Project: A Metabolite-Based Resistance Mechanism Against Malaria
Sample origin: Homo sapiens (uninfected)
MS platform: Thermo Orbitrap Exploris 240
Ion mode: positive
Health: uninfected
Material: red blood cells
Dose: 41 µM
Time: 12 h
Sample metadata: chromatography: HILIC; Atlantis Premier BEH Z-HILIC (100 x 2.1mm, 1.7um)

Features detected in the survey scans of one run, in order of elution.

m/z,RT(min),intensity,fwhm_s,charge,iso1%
206.894,7.67,6.7e4,9,-,-
295.846,7.67,5.5e4,12,-,-
290.838,7.68,3.7e5,9,-,-
714.649,7.68,3.6e5,10,1,13
81.988,7.68,2.2e5,13,-,-
206.880,7.68,1.6e5,9,-,-
296.841,7.68,7.3e4,11,-,-
290.830,7.68,7.0e4,9,-,-
360.832,7.68,6.9e4,19,-,-
630.687,7.70,5.6e5,9,1,10
274.873,7.70,4.7e5,30,-,-
798.610,7.70,2.5e5,9,1,14
442.795,7.70,2.1e5,20,-,-
182.057,7.70,2.0e5,6,-,-
144.102,7.70,1.6e5,6,-,-
448.740,7.70,8.1e4,13,-,-
114.893,7.70,6.7e4,11,-,-
380.802,7.70,5.4e4,5,-,-
878.575,7.71,4.7e5,11,1,46
210.882,7.71,4.0e5,10,-,-
60.304,7.71,3.4e5,9,-,-
214.084,7.71,2.6e5,4,-,-
177.131,7.71,2.6e5,5,-,-
294.849,7.71,2.0e5,9,-,-
837.593,7.71,1.6e5,11,-,-
838.593,7.71,1.5e5,11,1,42
60.526,7.71,1.4e5,8,-,-
69.633,7.71,1.2e5,9,-,-
292.834,7.71,1.0e5,11,-,-
354.816,7.71,7.1e4,27,-,-
753.632,7.71,6.6e4,11,-,-
796.114,7.71,6.4e4,4,1,52
528.755,7.71,6.3e4,21,-,-
69.855,7.71,5.7e4,9,-,-
292.832,7.71,5.2e4,15,-,-
378.804,7.73,4.0e5,10,-,-
358.834,7.73,2.1e5,25,-,-
280.818,7.73,1.6e5,21,-,-
882.571,7.73,1.5e5,12,1,23
72.712,7.73,1.0e5,10,-,-
836.594,7.73,9.1e4,11,-,-
754.632,7.73,6.5e4,9,-,-
166.950,7.73,6.4e4,8,-,-
80.993,7.73,5.4e4,14,-,-
132.121,7.75,3.9e5,4,-,-
282.816,7.75,1.1e5,14,-,-
270.855,7.75,7.3e4,31,-,-
444.793,7.75,6.1e4,29,-,-
532.702,7.75,5.7e4,17,-,-
880.076,7.75,5.3e4,8,-,-
838.095,7.76,5.2e4,7,-,-
122.929,7.78,1.3e5,8,-,-
481.774,7.78,8.1e4,5,-,-
313.852,7.78,6.4e4,7,-,-
397.813,7.79,1.3e5,5,-,-
565.736,7.79,5.3e4,7,-,-
365.157,7.81,7.4e4,34,-,-
415.281,7.81,6.1e4,15,-,-
144.102,7.82,1.7e5,4,-,-
195.122,7.82,9.2e4,9,-,-
357.240,7.82,7.5e4,20,1,23
289.141,7.82,7.4e4,16,-,-
278.108,7.82,5.3e4,20,-,-
116.070,7.84,2.9e5,79,-,-
156.042,7.84,1.4e5,29,-,-
610.718,7.84,1.1e5,19,-,-
371.255,7.84,5.2e4,14,-,-
233.078,7.85,4.5e5,19,1,9
166.086,7.85,9.0e4,44,-,-
210.089,7.85,7.9e4,17,-,-
316.772,7.85,6.2e4,14,-,-
204.226,7.87,2.7e5,30,1,6
190.144,7.87,1.1e5,10,-,-
253.264,7.87,5.7e4,34,-,-
132.102,7.89,5.0e5,64,-,-
189.052,7.89,1.7e5,20,-,-
202.144,7.89,1.1e5,17,-,-
103.039,7.89,8.8e4,9,-,-
369.223,7.89,5.2e4,29,-,-
232.810,7.92,9.8e4,18,-,-
194.855,7.92,7.3e4,24,-,-
315.156,7.92,7.0e4,25,-,-
194.117,7.93,5.2e5,15,-,-
231.099,7.93,6.2e4,19,-,-
198.064,7.95,6.8e4,27,-,-
266.151,7.96,8.4e4,26,1,18
264.844,7.96,7.3e4,17,-,-
184.181,7.99,2.2e5,27,-,-
118.086,8.01,5.5e5,16,1,7
69.045,8.01,7.1e4,33,-,-
88.076,8.02,2.6e5,6,1,5
113.107,8.04,4.4e5,17,-,-
146.117,8.04,8.0e4,31,-,-
258.899,8.04,7.8e4,24,-,-
117.138,8.06,1.3e5,29,-,-
103.123,8.06,6.7e4,29,-,-
147.168,8.07,1.2e5,29,-,-
190.979,8.07,6.0e4,30,-,-
88.076,8.09,2.5e5,9,-,-
616.176,8.09,5.7e4,32,-,-
270.085,8.10,9.0e4,6,-,-
231.170,8.10,5.7e4,20,-,-
145.170,8.12,6.7e4,30,-,-
293.063,8.13,4.4e5,6,1,9
214.105,8.13,7.8e4,15,-,-
144.138,8.13,7.5e4,32,-,-
401.904,8.13,6.2e4,24,-,-
324.077,8.15,1.5e5,9,1,14
277.089,8.15,5.9e4,6,-,-
72.081,8.16,3.2e5,45,-,-
185.983,8.16,1.1e5,30,-,-
260.106,8.16,1.1e5,13,-,-
251.185,8.16,5.4e4,33,-,-
368.219,8.18,2.2e5,29,-,-
186.981,8.18,1.3e5,30,-,-
198.052,8.18,8.3e4,12,-,-
247.108,8.19,8.1e4,9,-,-
219.026,8.19,6.8e4,9,-,-
184.985,8.21,3.0e5,30,-,-
129.138,8.21,6.6e4,31,-,-
160.181,8.21,5.8e4,29,-,-
214.084,8.22,2.9e5,7,1,9
217.104,8.22,9.6e4,18,-,-
284.206,8.22,7.1e4,21,-,-
176.122,8.22,6.3e4,8,-,-
198.110,8.24,2.0e5,6,1,9
275.008,8.24,7.6e4,12,-,-
240.180,8.24,7.1e4,22,-,-
385.930,8.24,6.1e4,13,-,-
287.080,8.24,5.8e4,33,-,-
256.175,8.26,1.0e5,32,1,16
494.811,8.26,8.9e4,20,-,-
233.982,8.26,7.2e4,12,-,-
89.107,8.26,6.9e4,23,-,-
173.078,8.26,5.8e4,14,-,-
482.404,8.26,5.6e4,33,-,-
74.098,8.27,1.0e5,5,-,-
225.126,8.27,6.1e4,30,-,-
167.013,8.27,5.9e4,31,-,-
194.117,8.29,5.8e5,16,-,-
75.100,8.29,5.2e5,7,-,-
115.123,8.29,4.3e5,31,-,-
88.075,8.29,3.0e5,17,1,5
195.123,8.29,2.3e5,32,-,-
112.896,8.29,2.2e5,5,-,-
182.165,8.29,1.9e5,31,1,10
157.133,8.29,9.6e4,31,-,-
300.201,8.29,9.6e4,32,1,20
166.086,8.29,9.2e4,24,-,-
97.076,8.29,8.2e4,33,-,-
156.149,8.29,7.8e4,30,-,-
438.378,8.29,6.3e4,32,-,-
114.893,8.29,5.9e4,5,-,-
424.363,8.29,5.2e4,33,1,29
118.086,8.30,6.2e5,18,-,-
113.107,8.30,4.8e5,25,-,-
139.123,8.30,3.4e5,32,-,-
160.097,8.30,2.7e5,7,1,7
239.149,8.30,2.6e5,31,-,-
262.128,8.30,2.5e5,6,1,11
168.069,8.30,1.9e5,13,-,-
114.091,8.30,1.6e5,33,-,-
375.321,8.30,1.5e5,5,1,24
204.123,8.30,1.1e5,6,-,-
122.081,8.30,9.8e4,5,-,-
172.133,8.30,9.4e4,33,-,-
393.339,8.30,8.4e4,6,1,35
273.138,8.30,8.3e4,6,-,-
228.196,8.30,7.8e4,29,-,-
388.254,8.30,5.4e4,32,-,-
189.123,8.30,5.3e4,6,-,-
188.128,8.32,9.6e4,38,-,-
170.117,8.32,7.7e4,36,-,-
735.992,8.32,7.5e4,5,-,-
344.227,8.32,6.8e4,32,-,-
338.050,8.35,1.3e5,7,-,-
287.044,8.35,1.2e5,7,-,-
340.047,8.35,1.1e5,7,-,-
179.040,8.35,1.1e5,7,-,-
707.074,8.35,9.6e4,7,-,-
180.086,8.35,7.4e4,7,-,-
552.059,8.35,5.9e4,5,-,-
553.058,8.35,5.6e4,5,-,-
709.072,8.36,3.9e5,7,1,8
717.060,8.36,3.9e5,7,1,5
285.047,8.36,1.9e5,6,-,-
283.050,8.36,1.2e5,6,-,-
177.043,8.36,1.1e5,7,-,-
336.053,8.36,7.9e4,7,-,-
64.016,8.38,6.2e5,3,-,-
80.948,8.38,3.2e5,3,-,-
718.021,8.40,1.7e5,4,-,-
716.024,8.40,1.4e5,4,-,-
720.018,8.40,1.4e5,5,-,-
203.052,8.40,8.8e4,4,-,-
714.027,8.40,8.4e4,4,-,-
290.002,8.40,7.9e4,4,-,-
722.015,8.40,7.8e4,4,-,-
343.005,8.40,6.2e4,4,-,-
291.999,8.40,5.3e4,4,-,-
82.945,8.41,6.8e5,3,-,-
724.973,8.41,8.5e4,4,-,-
720.979,8.41,8.2e4,3,-,-
727.932,8.41,6.6e4,4,-,-
742.798,8.43,9.6e4,4,-,-
749.750,8.43,8.7e4,3,-,-
254.823,8.44,3.0e5,5,-,-
140.903,8.44,2.8e5,3,-,-
258.817,8.44,1.9e5,5,-,-
757.664,8.44,1.4e5,3,-,-
747.753,8.44,1.3e5,5,-,-
752.708,8.44,1.2e5,3,-,-
96.922,8.44,1.2e5,9,-,-
750.711,8.44,1.1e5,3,-,-
754.706,8.44,1.0e5,3,-,-
755.667,8.44,1.0e5,3,-,-
759.661,8.44,1.0e5,3,-,-
745.756,8.44,1.0e5,3,-,-
74.098,8.44,9.1e4,6,-,-
760.622,8.44,8.4e4,3,-,-
70.065,8.44,8.1e4,109,-,-
324.808,8.46,6.1e5,5,-,-
316.776,8.46,5.6e5,5,-,-
312.782,8.46,5.3e5,5,-,-
432.693,8.46,5.0e5,4,-,-
430.696,8.46,4.8e5,4,-,-
138.906,8.46,4.2e5,6,-,-
256.820,8.46,4.0e5,5,-,-
322.811,8.46,3.8e5,5,-,-
434.690,8.46,2.8e5,4,-,-
200.859,8.46,2.7e5,5,-,-
326.805,8.46,2.6e5,5,-,-
440.725,8.46,2.5e5,4,-,-
382.766,8.46,2.5e5,5,-,-
490.651,8.46,2.5e5,4,-,-
442.722,8.46,2.3e5,5,-,-
372.737,8.46,2.2e5,4,-,-
318.773,8.46,2.0e5,5,-,-
428.699,8.46,2.0e5,4,-,-
488.654,8.46,2.0e5,4,-,-
492.648,8.46,1.9e5,3,-,-
374.734,8.46,1.8e5,5,-,-
370.740,8.46,1.3e5,4,-,-
782.441,8.46,1.2e5,3,-,-
777.485,8.46,9.6e4,3,-,-
784.438,8.46,8.8e4,3,-,-
376.731,8.46,8.4e4,4,-,-
436.687,8.46,8.0e4,3,-,-
548.610,8.46,7.3e4,3,-,-
779.483,8.46,7.0e4,3,-,-
332.839,8.47,5.6e5,5,-,-
334.836,8.47,5.1e5,5,-,-
392.795,8.47,4.5e5,4,-,-
173.078,8.47,3.7e5,5,-,-
390.798,8.47,3.6e5,5,-,-
460.782,8.47,3.3e5,5,-,-
194.115,8.47,3.1e5,4,-,-
458.785,8.47,2.7e5,5,-,-
528.769,8.47,2.5e5,4,-,-
394.792,8.47,2.4e5,4,-,-
450.754,8.47,2.4e5,4,-,-
264.852,8.47,2.3e5,4,-,-
518.741,8.47,2.1e5,3,-,-
266.849,8.47,1.9e5,5,-,-
508.712,8.47,1.7e5,5,-,-
336.834,8.47,1.6e5,5,-,-
384.763,8.47,1.6e5,4,-,-
210.888,8.47,1.6e5,5,-,-
380.769,8.47,1.5e5,4,-,-
448.756,8.47,1.5e5,4,-,-
452.750,8.47,1.5e5,4,-,-
121.974,8.47,1.4e5,6,-,-
341.266,8.47,9.5e4,13,-,-
349.183,8.47,6.8e4,15,-,-
268.846,8.47,5.5e4,4,-,-
84.081,8.47,5.4e4,51,-,-
400.827,8.49,6.3e5,5,-,-
148.935,8.49,5.9e5,5,-,-
402.824,8.49,5.8e5,5,-,-
261.130,8.49,5.4e5,16,1,11
276.878,8.49,4.3e5,5,-,-
468.814,8.49,4.2e5,5,-,-
470.811,8.49,4.0e5,5,-,-
538.798,8.49,3.5e5,5,-,-
536.801,8.49,3.5e5,5,-,-
596.757,8.49,2.7e5,4,-,-
604.789,8.49,2.3e5,6,-,-
404.821,8.49,2.1e5,5,-,-
150.932,8.49,2.0e5,6,-,-
526.772,8.49,2.0e5,4,-,-
606.786,8.49,1.9e5,6,-,-
664.744,8.49,1.8e5,4,-,-
305.157,8.49,1.6e5,15,1,16
594.760,8.49,1.6e5,4,-,-
346.862,8.49,1.6e5,5,-,-
462.779,8.49,1.5e5,4,-,-
586.728,8.49,1.4e5,4,-,-
472.808,8.49,1.4e5,5,-,-
530.767,8.49,1.2e5,6,-,-
414.850,8.49,1.1e5,5,-,-
662.747,8.49,1.1e5,5,-,-
584.731,8.49,1.1e5,4,-,-
654.716,8.49,1.0e5,5,-,-
598.754,8.49,1.0e5,4,-,-
540.795,8.49,1.0e5,5,-,-
139.048,8.49,9.4e4,13,-,-
732.732,8.49,9.3e4,4,-,-
588.725,8.49,9.3e4,4,-,-
278.875,8.49,9.2e4,5,-,-
722.702,8.49,8.1e4,4,-,-
730.734,8.49,6.9e4,4,-,-
385.292,8.49,6.4e4,12,-,-
65.013,8.49,5.7e4,9,-,-
487.360,8.49,5.7e4,10,-,-
473.344,8.49,5.3e4,10,-,-
393.209,8.49,5.2e4,10,-,-
734.728,8.49,5.2e4,5,-,-
614.817,8.50,4.5e5,6,1,9
132.003,8.50,1.7e5,6,-,-
672.776,8.50,1.7e5,5,-,-
674.773,8.50,1.6e5,5,-,-
250.116,8.50,1.3e5,4,-,-
742.760,8.50,1.3e5,5,-,-
740.763,8.50,1.1e5,6,-,-
608.783,8.50,8.9e4,4,-,-
482.837,8.50,8.8e4,5,-,-
550.824,8.50,8.4e4,4,-,-
810.748,8.50,7.5e4,5,-,-
666.741,8.50,5.8e4,6,-,-
685.435,8.50,5.4e4,6,-,-
682.805,8.52,3.3e5,6,1,12
105.042,8.52,2.5e5,9,-,-
750.792,8.52,1.9e5,6,-,-
752.789,8.52,1.3e5,6,-,-
820.776,8.52,1.3e5,4,-,-
818.779,8.52,1.3e5,6,-,-
443.333,8.52,8.7e4,10,-,-
618.811,8.52,7.0e4,4,-,-
81.031,8.52,6.6e4,11,-,-
82.026,8.52,6.5e4,9,-,-
886.766,8.52,6.2e4,6,-,-
195.122,8.52,5.9e4,6,-,-
692.833,8.53,5.2e5,6,1,16
760.821,8.53,3.2e5,6,1,12
838.837,8.53,1.5e5,7,-,-
64.017,8.53,1.1e5,7,-,-
331.209,8.53,1.0e5,18,-,-
399.307,8.53,7.2e4,11,-,-
429.318,8.53,7.2e4,11,-,-
896.795,8.53,7.1e4,7,-,-
270.977,8.53,6.0e4,5,-,-
413.323,8.53,5.5e4,10,-,-
702.862,8.55,4.8e5,7,1,13
770.849,8.55,2.9e5,7,1,15
242.925,8.55,2.6e5,18,-,-
828.808,8.55,2.1e5,6,1,23
417.879,8.56,7.1e4,12,-,-
355.281,8.56,5.7e4,8,-,-
273.167,8.58,9.6e4,23,1,17
217.104,8.60,4.9e5,17,1,9
446.887,8.60,7.0e4,13,-,-
306.894,8.60,5.5e4,18,-,-
389.250,8.60,5.5e4,17,-,-
250.041,8.61,3.2e5,7,1,9
173.078,8.61,2.9e5,10,1,6
299.182,8.61,8.6e4,16,-,-
215.125,8.61,8.5e4,14,-,-
74.098,8.61,6.3e4,4,-,-
514.874,8.61,5.2e4,8,-,-
144.102,8.63,3.6e5,8,1,7
349.891,8.63,9.8e4,13,-,-
228.134,8.63,9.4e4,7,-,-
378.900,8.63,9.3e4,13,-,-
310.912,8.63,7.1e4,15,-,-
184.181,8.64,2.4e5,15,-,-
194.117,8.66,4.8e5,20,-,-
72.081,8.66,3.1e5,18,-,-
115.123,8.67,4.5e5,11,-,-
305.148,8.67,4.0e5,10,1,11
88.075,8.67,2.4e5,19,-,-
232.896,8.67,9.1e4,22,-,-
139.123,8.69,3.5e5,43,-,-
83.060,8.69,2.0e5,18,-,-
231.170,8.69,8.9e4,9,-,-
145.170,8.69,8.2e4,62,-,-
368.219,8.70,6.7e4,19,1,22
118.086,8.72,3.8e5,11,-,-
103.123,8.74,6.7e4,26,-,-
261.144,8.75,9.2e4,7,-,-
130.159,8.77,3.1e5,20,-,-
375.321,8.78,8.0e4,15,1,31
118.086,8.80,4.6e5,8,-,-
274.085,8.80,1.9e5,11,-,-
74.095,8.80,1.3e5,16,-,-
184.090,8.80,1.1e5,11,-,-
100.112,8.81,1.7e5,60,-,-
117.138,8.81,1.3e5,63,-,-
230.095,8.83,4.3e5,8,1,11
256.175,8.83,1.1e5,62,-,-
115.123,8.84,4.7e5,8,-,-
